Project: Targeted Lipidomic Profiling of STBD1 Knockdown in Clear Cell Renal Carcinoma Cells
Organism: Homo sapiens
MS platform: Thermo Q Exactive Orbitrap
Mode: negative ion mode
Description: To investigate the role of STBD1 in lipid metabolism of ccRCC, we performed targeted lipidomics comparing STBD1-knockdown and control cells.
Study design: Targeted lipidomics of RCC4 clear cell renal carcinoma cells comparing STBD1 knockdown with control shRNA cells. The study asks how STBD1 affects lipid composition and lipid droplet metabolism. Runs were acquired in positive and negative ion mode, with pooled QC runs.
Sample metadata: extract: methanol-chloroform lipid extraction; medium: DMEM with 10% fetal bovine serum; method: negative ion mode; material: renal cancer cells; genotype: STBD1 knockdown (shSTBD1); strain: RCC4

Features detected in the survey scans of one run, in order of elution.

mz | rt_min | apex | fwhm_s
462.8793 | 5.58 | 3.0e4 | 11
381.2800 | 5.58 | 3.0e4 | 13
501.8623 | 5.58 | 3.0e4 | 9
308.9165 | 5.58 | 2.9e4 | 24
433.8745 | 5.58 | 2.7e4 | 11
644.8517 | 5.58 | 2.6e4 | 19
454.8500 | 5.58 | 2.6e4 | 9
506.1141 | 5.58 | 2.4e4 | 5
402.8854 | 5.58 | 2.3e4 | 6
351.2520 | 5.58 | 2.3e4 | 8
330.8995 | 5.58 | 2.3e4 | 13
504.1175 | 5.58 | 2.3e4 | 8
254.9168 | 5.58 | 2.2e4 | 13
563.8338 | 5.58 | 2.2e4 | 14
526.8499 | 5.58 | 2.2e4 | 13
466.8740 | 5.58 | 2.2e4 | 9
468.8970 | 5.58 | 2.1e4 | 16
662.8263 | 5.58 | 2.0e4 | 21
400.9097 | 5.58 | 2.0e4 | 16
275.8796 | 5.58 | 2.0e4 | 27
522.8372 | 5.58 | 1.9e4 | 17
469.9135 | 5.58 | 1.9e4 | 17
534.8619 | 5.58 | 1.9e4 | 14
322.9049 | 5.58 | 1.8e4 | 9
388.8588 | 5.58 | 1.8e4 | 21
232.9145 | 5.58 | 1.7e4 | 11
901.5450 | 5.58 | 1.7e4 | 8
220.1466 | 5.58 | 1.7e4 | 11
630.8111 | 5.58 | 1.7e4 | 11
359.2077 | 5.58 | 1.6e4 | 16
203.0599 | 5.58 | 1.6e4 | 41
429.1535 | 5.58 | 1.6e4 | 8
526.8768 | 5.58 | 1.6e4 | 25
283.2282 | 5.58 | 1.5e4 | 51
390.8741 | 5.58 | 1.5e4 | 11
467.8371 | 5.58 | 1.4e4 | 8
672.8603 | 5.58 | 1.4e4 | 27
356.9220 | 5.58 | 1.4e4 | 16
328.1689 | 5.58 | 1.4e4 | 13
297.2072 | 5.58 | 1.3e4 | 14
370.8868 | 5.58 | 1.3e4 | 22
780.8266 | 5.58 | 1.2e4 | 24
267.8482 | 5.58 | 1.2e4 | 60
260.9163 | 5.58 | 1.2e4 | 22
428.1876 | 5.61 | 1.6e5 | 11
412.1926 | 5.61 | 1.3e5 | 11
374.9068 | 5.61 | 7.0e4 | 14
239.9029 | 5.61 | 5.9e4 | 11
231.9314 | 5.61 | 5.9e4 | 8
322.9141 | 5.61 | 5.0e4 | 11
221.1543 | 5.61 | 4.8e4 | 11
440.8893 | 5.61 | 4.4e4 | 11
328.9039 | 5.61 | 4.3e4 | 13
572.8525 | 5.61 | 3.6e4 | 14
386.8623 | 5.61 | 3.0e4 | 13
365.8879 | 5.61 | 2.7e4 | 11
444.8915 | 5.61 | 2.7e4 | 14
498.9154 | 5.61 | 2.5e4 | 13
714.8442 | 5.61 | 2.5e4 | 16
240.9285 | 5.61 | 2.2e4 | 14
495.8466 | 5.61 | 2.1e4 | 11
248.9095 | 5.61 | 2.0e4 | 8
575.8635 | 5.61 | 2.0e4 | 11
316.8971 | 5.61 | 2.0e4 | 14
524.8496 | 5.61 | 2.0e4 | 10
228.1604 | 5.61 | 1.9e4 | 16
424.9111 | 5.61 | 1.9e4 | 14
312.2054 | 5.61 | 1.9e4 | 30
393.8939 | 5.61 | 1.9e4 | 14
296.8905 | 5.61 | 1.8e4 | 112
712.8395 | 5.61 | 1.8e4 | 16
277.1449 | 5.61 | 1.8e4 | 14
300.9024 | 5.61 | 1.8e4 | 14
438.8741 | 5.61 | 1.8e4 | 11
580.8668 | 5.61 | 1.8e4 | 65
668.8416 | 5.61 | 1.7e4 | 10
502.8502 | 5.61 | 1.7e4 | 21
452.8729 | 5.61 | 1.6e4 | 16
590.8250 | 5.61 | 1.6e4 | 19
569.8484 | 5.61 | 1.6e4 | 16
730.8150 | 5.61 | 1.6e4 | 27
445.1493 | 5.61 | 1.5e4 | 9
359.8715 | 5.61 | 1.5e4 | 17
285.9089 | 5.61 | 1.4e4 | 16
281.1759 | 5.61 | 1.4e4 | 11
427.8588 | 5.61 | 1.3e4 | 27
606.1733 | 5.61 | 1.3e4 | 6
289.1296 | 5.61 | 1.3e4 | 53
471.3330 | 5.61 | 1.3e4 | 51
325.9066 | 5.61 | 1.2e4 | 22
255.1239 | 5.61 | 1.2e4 | 48
608.3940 | 5.64 | 3.3e4 | 8
724.8729 | 5.64 | 3.3e4 | 13
339.2331 | 5.64 | 2.6e4 | 21
376.9036 | 5.64 | 2.5e4 | 13
321.2800 | 5.64 | 2.3e4 | 13
338.1978 | 5.64 | 2.3e4 | 14
500.8531 | 5.64 | 2.2e4 | 18
361.1638 | 5.64 | 2.1e4 | 13
335.8913 | 5.64 | 1.9e4 | 14
